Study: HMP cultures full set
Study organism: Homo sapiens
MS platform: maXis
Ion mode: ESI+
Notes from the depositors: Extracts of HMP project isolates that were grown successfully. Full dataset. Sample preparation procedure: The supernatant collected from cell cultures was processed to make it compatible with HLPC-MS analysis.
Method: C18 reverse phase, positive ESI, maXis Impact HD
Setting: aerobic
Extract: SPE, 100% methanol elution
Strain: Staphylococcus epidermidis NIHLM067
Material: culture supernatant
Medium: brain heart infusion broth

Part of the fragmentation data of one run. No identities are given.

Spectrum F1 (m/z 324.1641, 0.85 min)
peak_mz   rel_int
===================
112.089   190
164.094   252
178.090   240
183.150   209
200.150   252
210.090   999
229.156   218
269.163   299
272.135   849
292.165   469

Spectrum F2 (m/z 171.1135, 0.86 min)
peak_mz   rel_int
===================
82.020    70
84.955    107
98.094    146
100.078   90
115.055   146
125.085   93
126.101   163
142.062   230
152.066   110
171.114   999

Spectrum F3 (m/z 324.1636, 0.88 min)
peak_mz   rel_int
===================
164.094   267
183.150   290
200.152   154
201.085   157
210.090   999
229.154   270
269.161   326
272.135   760
292.165   634
301.162   164

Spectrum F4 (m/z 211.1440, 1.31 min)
peak_mz   rel_int
===================
114.090   54
120.007   58
131.010   54
138.128   69
153.001   61
154.076   190
169.028   48
178.131   74
183.151   182
211.146   999

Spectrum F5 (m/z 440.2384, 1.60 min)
peak_mz   rel_int
===================
86.097    304
118.075   152
127.088   485
143.084   245
144.084   164
155.083   999
240.174   166
325.184   138
329.159   202
411.726   183

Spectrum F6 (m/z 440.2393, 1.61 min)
peak_mz   rel_int
===================
86.098    170
127.085   999
129.100   178
155.082   922
183.149   156
250.162   198
278.144   325
337.184   175
412.225   170
425.215   141

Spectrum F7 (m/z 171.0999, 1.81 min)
peak_mz   rel_int
===================
84.960    127
125.988   138
126.089   69
130.004   42
148.018   75
171.100   999

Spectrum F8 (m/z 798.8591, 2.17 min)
peak_mz   rel_int
===================
171.077   921
215.139   375
442.221   377
551.757   816
632.783   456
636.807   488
713.804   999
714.308   704
717.834   700
798.865   935

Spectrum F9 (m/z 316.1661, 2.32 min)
peak_mz   rel_int
===================
86.098    90
104.053   206
112.087   131
183.125   153
188.094   117
200.151   163
213.088   117
229.155   263
272.136   999
273.140   88

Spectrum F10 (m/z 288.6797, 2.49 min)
peak_mz   rel_int
===================
86.098    275
95.062    74
110.071   999
111.071   73
116.071   601
178.133   214
179.138   47
223.155   344
251.151   388
252.155   50

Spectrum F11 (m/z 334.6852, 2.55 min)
peak_mz   rel_int
===================
86.097    407
125.071   72
141.103   91
156.101   127
167.082   119
184.108   205
201.125   999
212.103   601
229.119   85
229.156   522

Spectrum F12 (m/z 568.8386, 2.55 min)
peak_mz   rel_int
===================
86.097    125
129.104   69
198.123   61
213.089   89
226.120   206
229.155   60
230.114   999
231.118   100
243.138   36
339.202   45

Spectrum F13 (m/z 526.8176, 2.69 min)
peak_mz   rel_int
===================
86.097    175
127.086   168
155.084   237
171.150   89
229.156   999
230.161   81
376.226   97
425.209   254
425.716   150
441.767   79

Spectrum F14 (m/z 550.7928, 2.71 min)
peak_mz   rel_int
===================
120.082   179
136.075   320
155.085   248
183.149   116
230.114   999
231.117   163
235.145   188
337.235   102
360.189   159
365.220   271

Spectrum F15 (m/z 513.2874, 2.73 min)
peak_mz   rel_int
===================
171.151   448
199.112   121
199.145   215
217.136   92
227.105   95
245.115   999
246.107   80
342.190   135
405.708   73
455.262   137

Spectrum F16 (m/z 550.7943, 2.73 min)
peak_mz   rel_int
===================
86.098    205
116.068   302
136.074   239
155.082   366
183.151   390
213.089   302
217.150   195
229.138   180
230.113   999
235.149   385

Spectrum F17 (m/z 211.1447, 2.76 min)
peak_mz   rel_int
===================
84.960    108
86.095    116
98.056    89
130.989   89
138.130   329
154.079   248
177.025   132
183.151   360
191.933   85
211.148   999

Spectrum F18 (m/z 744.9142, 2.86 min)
peak_mz   rel_int
===================
169.134   550
229.156   999
230.158   290
338.136   233
409.218   209
437.203   948
438.206   240
526.822   216
550.294   230
624.878   439

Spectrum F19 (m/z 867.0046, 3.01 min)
peak_mz   rel_int
===================
86.097    138
141.108   114
155.119   149
200.138   123
211.142   132
279.171   109
473.275   999
474.275   252
572.354   161
620.335   147

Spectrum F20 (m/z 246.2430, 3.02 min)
peak_mz   rel_int
===================
120.079   47
128.003   66
183.012   66
184.073   47
185.044   66
186.163   63
206.033   55
209.022   47
246.245   999

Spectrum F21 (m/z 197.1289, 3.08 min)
peak_mz   rel_int
===================
113.073   74
154.067   154
155.041   65
156.956   59
192.929   55
197.131   999

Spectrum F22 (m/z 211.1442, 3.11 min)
peak_mz   rel_int
===================
86.097    137
98.062    183
98.096    65
109.031   67
155.037   65
155.156   94
167.039   67
169.076   62
183.150   129
211.146   999

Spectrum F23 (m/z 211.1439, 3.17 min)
peak_mz   rel_int
===================
86.095    155
99.986    71
138.129   78
143.999   106
166.121   56
183.061   85
183.147   95
195.089   42
211.146   999

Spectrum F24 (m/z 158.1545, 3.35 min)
peak_mz   rel_int
===================
76.929    54
95.053    52
102.094   120
111.075   34
112.110   43
115.958   68
125.033   70
137.061   86
140.977   64
158.155   999

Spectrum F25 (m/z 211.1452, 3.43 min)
peak_mz   rel_int
===================
86.097    201
96.083    61
98.059    220
154.070   102
184.152   63
211.146   999

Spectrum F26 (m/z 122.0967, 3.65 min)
peak_mz   rel_int
===================
80.982    79
91.054    64
105.071   999
113.859   46
122.098   516

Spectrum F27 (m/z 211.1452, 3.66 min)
peak_mz   rel_int
===================
86.097    58
93.071    73
96.041    92
151.153   63
154.074   128
155.160   77
155.987   82
173.066   123
183.151   116
211.146   999

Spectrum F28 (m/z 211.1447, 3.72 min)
peak_mz   rel_int
===================
86.098    205
98.061    107
119.046   91
138.130   70
143.949   65
152.958   65
155.156   58
183.153   161
185.171   117
211.147   999

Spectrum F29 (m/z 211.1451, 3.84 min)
peak_mz   rel_int
===================
86.102    132
98.063    144
113.072   54
125.070   69
139.954   84
145.990   78
147.941   63
189.069   93
191.207   81
211.146   999

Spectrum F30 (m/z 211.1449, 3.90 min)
peak_mz   rel_int
===================
86.095    176
97.945    64
114.089   133
154.078   52
181.124   58
183.156   55
195.116   66
201.011   69
205.054   43
211.146   999

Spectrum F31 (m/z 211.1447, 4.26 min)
peak_mz   rel_int
===================
86.097    135
97.995    109
98.061    101
105.029   53
125.988   72
160.971   61
168.101   96
171.013   61
195.062   77
211.145   999

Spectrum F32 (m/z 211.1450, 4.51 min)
peak_mz   rel_int
===================
86.097    77
96.996    80
98.061    144
109.932   74
138.118   97
139.127   97
152.071   77
154.084   120
166.059   100
211.147   999

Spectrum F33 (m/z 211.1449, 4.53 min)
peak_mz   rel_int
===================
86.097    129
98.058    261
114.088   95
138.124   121
138.140   87
149.059   83
154.071   136
168.967   106
169.009   95
211.146   999

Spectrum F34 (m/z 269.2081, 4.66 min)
peak_mz   rel_int
===================
123.115   164
183.005   164
188.927   155
198.172   122
222.155   113
229.037   113
229.994   117
256.053   141
266.063   103
269.210   999

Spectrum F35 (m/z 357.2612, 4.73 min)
peak_mz   rel_int
===================
158.926   101
163.007   107
177.012   94
244.927   91
256.067   82
274.898   110
287.008   72
289.119   66
334.079   63
357.261   999

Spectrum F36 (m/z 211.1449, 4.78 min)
peak_mz   rel_int
===================
82.059    96
86.091    102
87.099    61
98.060    106
98.976    80
99.091    45
154.073   237
155.156   67
178.063   90
211.146   999

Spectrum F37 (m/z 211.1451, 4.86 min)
peak_mz   rel_int
===================
86.098    323
114.090   123
115.004   100
132.977   69
140.136   77
149.092   92
167.182   115
169.017   100
183.152   115
211.147   999

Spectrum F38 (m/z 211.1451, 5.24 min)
peak_mz   rel_int
===================
86.100    88
98.063    377
100.991   123
114.090   105
118.947   48
154.075   48
155.086   88
157.078   66
162.975   61
211.147   999

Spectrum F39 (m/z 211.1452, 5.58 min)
peak_mz   rel_int
===================
84.961    114
86.095    215
113.086   126
138.119   122
139.005   80
152.894   72
154.073   118
161.061   93
179.039   76
211.147   999

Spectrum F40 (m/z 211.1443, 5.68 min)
peak_mz   rel_int
===================
86.096    113
87.103    81
98.062    173
102.055   66
111.081   72
138.124   75
151.074   75
155.159   75
167.117   81
211.145   999

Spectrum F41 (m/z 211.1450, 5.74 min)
peak_mz   rel_int
===================
86.099    248
99.947    91
114.090   150
140.952   84
154.073   91
155.155   143
164.146   98
171.107   87
183.154   98
211.145   999

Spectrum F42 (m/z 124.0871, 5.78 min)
peak_mz   rel_int
===================
84.959    126
124.087   999

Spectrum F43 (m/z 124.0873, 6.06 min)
peak_mz   rel_int
===================
101.949   83
108.047   60
124.088   999

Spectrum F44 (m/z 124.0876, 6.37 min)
peak_mz   rel_int
===================
80.035    112
83.059    112
84.079    78
84.954    104
94.900    56
124.089   999

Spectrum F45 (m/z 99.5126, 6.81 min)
peak_mz   rel_int
===================
74.938    55
79.001    277
79.997    71
84.996    97
87.004    176
88.005    738
89.002    404
93.001    55
97.011    999
98.005    225

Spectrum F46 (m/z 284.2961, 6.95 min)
peak_mz   rel_int
===================
83.086    852
88.075    999
120.082   764
184.881   823
200.204   558
230.876   529
261.892   529
263.884   617
263.895   881
265.172   500

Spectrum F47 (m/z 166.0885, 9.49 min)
peak_mz   rel_int
===================
91.055    49
97.078    30
120.081   999
121.085   141
124.087   127
125.077   92
125.145   28
141.061   38
148.086   51
151.965   32

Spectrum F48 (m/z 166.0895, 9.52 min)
peak_mz   rel_int
===================
83.068    70
103.056   61
107.053   54
120.082   999
121.084   61
124.090   416
125.068   108
137.093   56
148.071   77
149.056   90

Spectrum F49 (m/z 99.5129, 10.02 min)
peak_mz   rel_int
===================
77.999    291
79.000    542
79.997    112
87.004    848
88.005    979
89.003    265
93.004    120
96.010    204
97.010    999
98.007    163

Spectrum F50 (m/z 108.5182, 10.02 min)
peak_mz   rel_int
===================
78.000    379
79.003    32
82.997    97
86.007    73
87.004    999
88.005    34
90.989    33
96.009    232
97.007    57
99.949    40

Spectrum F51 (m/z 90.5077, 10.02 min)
peak_mz   rel_int
===================
77.999    310
79.000    192
79.996    34
82.996    77
83.997    95
84.998    16
87.005    999
88.005    624
89.002    50
